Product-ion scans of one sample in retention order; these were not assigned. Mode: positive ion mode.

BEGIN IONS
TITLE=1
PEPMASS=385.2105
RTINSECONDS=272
72.0817 82
110.0710 62
121.0615 162
149.0590 361
157.1037 41
205.1271 85
218.0709 42
220.1321 999
221.1353 166
237.1581 523
238.1606 81
383.1999 61
END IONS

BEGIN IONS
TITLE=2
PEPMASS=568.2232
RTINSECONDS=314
355.2616 96
393.2084 159
394.2107 33
411.2191 391
412.2217 100
413.2206 21
413.2674 23
429.2299 384
430.2348 105
445.2267 23
447.2396 393
448.2432 117
449.2446 21
465.2539 106
466.2523 22
491.1751 113
492.1803 32
509.1869 229
510.1885 62
511.1859 22
527.1973 999
528.2016 319
529.1988 82
543.1943 25
545.2086 354
546.2109 115
547.2028 23
565.3699 21
END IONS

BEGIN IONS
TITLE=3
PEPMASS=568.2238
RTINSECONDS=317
355.2610 67
393.2087 207
394.2111 47
411.2190 565
412.2231 194
413.2245 31
413.2659 30
427.2098 27
429.2296 550
430.2347 131
445.2227 29
447.2394 384
448.2438 114
465.2534 80
466.2544 25
491.1747 171
492.1775 49
509.1865 349
510.1902 96
511.1826 24
527.1976 999
528.2014 268
529.1983 98
530.2018 34
543.1910 48
545.2079 445
546.2094 147
547.2064 35
END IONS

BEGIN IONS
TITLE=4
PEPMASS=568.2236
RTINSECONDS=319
355.2628 119
373.2732 34
393.2091 161
394.2162 40
411.2193 490
412.2252 155
429.2302 421
430.2338 144
445.2247 67
447.2407 391
448.2443 131
465.2504 73
466.2547 49
471.3059 131
472.3126 35
491.1761 116
492.1780 33
509.1864 267
510.1929 86
511.1880 36
527.1973 999
528.2018 307
529.1979 86
543.1983 62
545.2065 310
546.2141 139
547.2079 37
565.3538 37
END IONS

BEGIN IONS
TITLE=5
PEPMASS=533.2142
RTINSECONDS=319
142.9375 999
144.9398 61
147.1143 52
156.0746 65
159.1167 53
355.2621 170
411.2178 57
411.2455 54
413.2623 82
415.2379 112
417.2366 305
418.2448 60
429.2264 73
435.2503 189
436.2506 65
447.2389 176
465.2548 284
466.2647 66
480.2367 74
483.2596 281
484.2600 73
494.3341 56
512.3429 77
530.3017 60
530.3423 204
531.1985 53
531.3585 243
533.2152 247
END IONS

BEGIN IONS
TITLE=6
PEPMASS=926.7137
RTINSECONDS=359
924.6981 14
926.7140 999
END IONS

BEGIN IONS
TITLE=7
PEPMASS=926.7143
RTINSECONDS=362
482.8339 7
483.3372 7
539.2928 6
908.7185 6
923.0129 14
923.9971 6
924.6993 26
926.7131 999
END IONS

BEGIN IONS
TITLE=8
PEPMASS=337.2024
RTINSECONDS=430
319.1920 403
320.1970 62
335.1871 44
337.2030 999
END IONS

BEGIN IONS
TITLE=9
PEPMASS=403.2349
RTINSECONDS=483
148.0732 136
162.0910 104
173.0819 198
174.0898 426
176.1061 104
187.0992 171
188.1053 892
189.1111 183
198.0886 100
202.1214 329
203.1207 126
213.1135 368
216.1327 180
228.1355 854
229.1397 134
319.1458 93
332.1531 135
333.1580 178
345.1593 165
347.1761 225
359.1768 228
361.1944 106
373.1894 852
374.1914 319
387.2052 215
388.2141 463
389.2130 117
403.2338 999
END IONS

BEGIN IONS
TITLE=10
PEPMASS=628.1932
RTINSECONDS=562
73.0481 79
91.0577 48
149.0433 56
167.0549 44
223.0622 507
224.0631 104
225.0416 177
226.0429 44
266.9974 117
281.0498 155
282.0485 54
285.0078 315
286.0083 67
287.0050 47
297.0802 101
299.0599 463
300.0621 128
301.0567 55
341.0150 55
355.0688 999
356.0694 404
357.0663 206
359.0269 191
360.0272 67
371.0990 256
372.1031 101
373.0891 61
429.0856 101
END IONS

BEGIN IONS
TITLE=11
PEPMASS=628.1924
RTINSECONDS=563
73.0484 94
149.0448 93
167.0548 66
207.0300 45
223.0624 556
224.0632 117
225.0426 285
266.9973 153
281.0497 183
282.0484 63
285.0082 440
286.0098 97
287.0067 51
297.0822 76
299.0609 519
300.0607 133
301.0573 52
341.0164 83
355.0685 999
356.0703 367
357.0668 171
359.0272 241
360.0255 78
371.1013 217
372.1003 66
373.0941 62
429.0875 82
430.0876 47
END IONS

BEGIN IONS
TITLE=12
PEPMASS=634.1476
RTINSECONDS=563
149.0452 110
223.0624 283
224.0621 192
225.0607 194
226.0555 126
227.0373 99
268.9924 115
285.0114 277
286.0087 217
287.0074 329
288.0026 222
299.0593 135
300.0628 207
301.0533 206
302.0580 183
355.0652 186
356.0707 510
357.0677 963
358.0677 527
359.0658 167
361.0281 125
372.0953 90
373.1026 168
374.0962 90
432.0920 122
634.1467 999
END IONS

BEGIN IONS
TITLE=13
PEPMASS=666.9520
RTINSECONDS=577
87.0442 999
117.0903 182
203.1255 235
663.4453 240
END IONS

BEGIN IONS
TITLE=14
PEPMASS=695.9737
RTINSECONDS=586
87.0453 999
175.1309 147
184.8879 124
675.4511 282
675.9487 133
END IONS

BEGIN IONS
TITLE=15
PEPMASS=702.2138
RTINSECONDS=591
73.0487 114
167.0556 84
207.0309 97
223.0624 518
224.0617 78
225.0434 128
267.0002 111
281.0503 200
285.0076 380
286.0107 75
297.0779 110
299.0605 461
300.0606 120
341.0162 246
355.0679 999
356.0675 355
357.0637 216
359.0275 296
360.0330 93
361.0245 93
371.1005 271
372.1024 102
429.0851 235
445.1267 80
698.4487 138
698.9517 479
699.4594 213
699.9597 140
END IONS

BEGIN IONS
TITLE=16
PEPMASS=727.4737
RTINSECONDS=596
87.0444 152
115.0765 34
140.0678 35
203.1253 73
261.1668 38
533.3204 43
649.4194 39
704.4713 37
704.9722 30
706.7566 37
725.5048 32
727.4720 999
END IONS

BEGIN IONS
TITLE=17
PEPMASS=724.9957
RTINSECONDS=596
87.0435 999
145.0849 413
END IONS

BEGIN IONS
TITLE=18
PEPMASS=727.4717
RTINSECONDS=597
87.0448 328
145.0856 59
200.1201 47
203.1258 62
704.9594 51
705.4681 55
706.4781 42
724.8098 51
725.1418 72
725.5027 82
725.8282 51
727.4708 999
END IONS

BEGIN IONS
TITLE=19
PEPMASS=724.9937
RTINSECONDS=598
87.0444 999
203.1284 291
233.1651 262
261.1647 235
319.2114 357
END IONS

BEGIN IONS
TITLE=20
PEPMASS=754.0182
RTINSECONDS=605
87.0445 999
88.0457 156
145.0870 127
203.1273 242
233.1710 138
261.1682 133
END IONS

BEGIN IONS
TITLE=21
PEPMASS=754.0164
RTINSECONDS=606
87.0439 999
117.0892 166
175.1362 158
203.1257 323
233.1753 140
END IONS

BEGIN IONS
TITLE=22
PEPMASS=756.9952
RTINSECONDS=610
87.0446 216
756.9933 999
END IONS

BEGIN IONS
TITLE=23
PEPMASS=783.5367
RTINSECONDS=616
87.0436 999
117.0896 133
145.0816 98
158.9644 108
175.1325 294
200.1178 137
203.1290 260
261.1687 150
341.1971 123
467.3045 103
621.4236 98
707.4522 112
762.5153 158
779.5200 97
783.5323 264
END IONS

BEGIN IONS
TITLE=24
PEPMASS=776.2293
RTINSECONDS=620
87.0420 86
167.0506 90
175.1316 82
223.0636 388
224.0618 62
225.0425 162
239.0917 54
281.0526 127
283.0473 73
285.0083 202
297.0834 214
298.0786 83
299.0620 458
300.0614 152
301.0592 100
341.0191 101
355.0693 999
356.0667 254
357.0668 179
358.0698 57
359.0262 291
360.0266 107
371.0983 296
372.1030 98
373.0985 181
429.0904 234
430.0894 147
445.1185 149
END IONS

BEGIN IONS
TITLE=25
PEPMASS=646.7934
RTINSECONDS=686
87.0433 502
90.9779 817
117.0929 999
158.9635 684
226.9497 601
306.8955 486
313.1982 789
389.2481 464
438.2928 552
447.2907 568
632.0925 718
END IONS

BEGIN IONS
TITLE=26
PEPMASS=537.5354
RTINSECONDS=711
90.9774 37
158.9666 24
162.9969 27
281.2950 186
282.2793 999
283.2823 245
284.2816 25
299.3062 333
300.3093 83
537.5348 36
END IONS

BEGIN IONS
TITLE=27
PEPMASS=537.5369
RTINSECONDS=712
162.9973 43
281.2954 141
282.2789 999
283.2825 269
299.3048 253
300.3076 30
537.5308 37
END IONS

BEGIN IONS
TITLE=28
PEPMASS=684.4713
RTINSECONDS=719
87.0441 604
117.0843 274
158.9633 598
203.1271 277
216.9203 220
226.9488 999
229.1396 299
243.9395 409
261.1672 248
409.2707 237
END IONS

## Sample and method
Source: Mus musculus
Acquired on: maXis
Preparation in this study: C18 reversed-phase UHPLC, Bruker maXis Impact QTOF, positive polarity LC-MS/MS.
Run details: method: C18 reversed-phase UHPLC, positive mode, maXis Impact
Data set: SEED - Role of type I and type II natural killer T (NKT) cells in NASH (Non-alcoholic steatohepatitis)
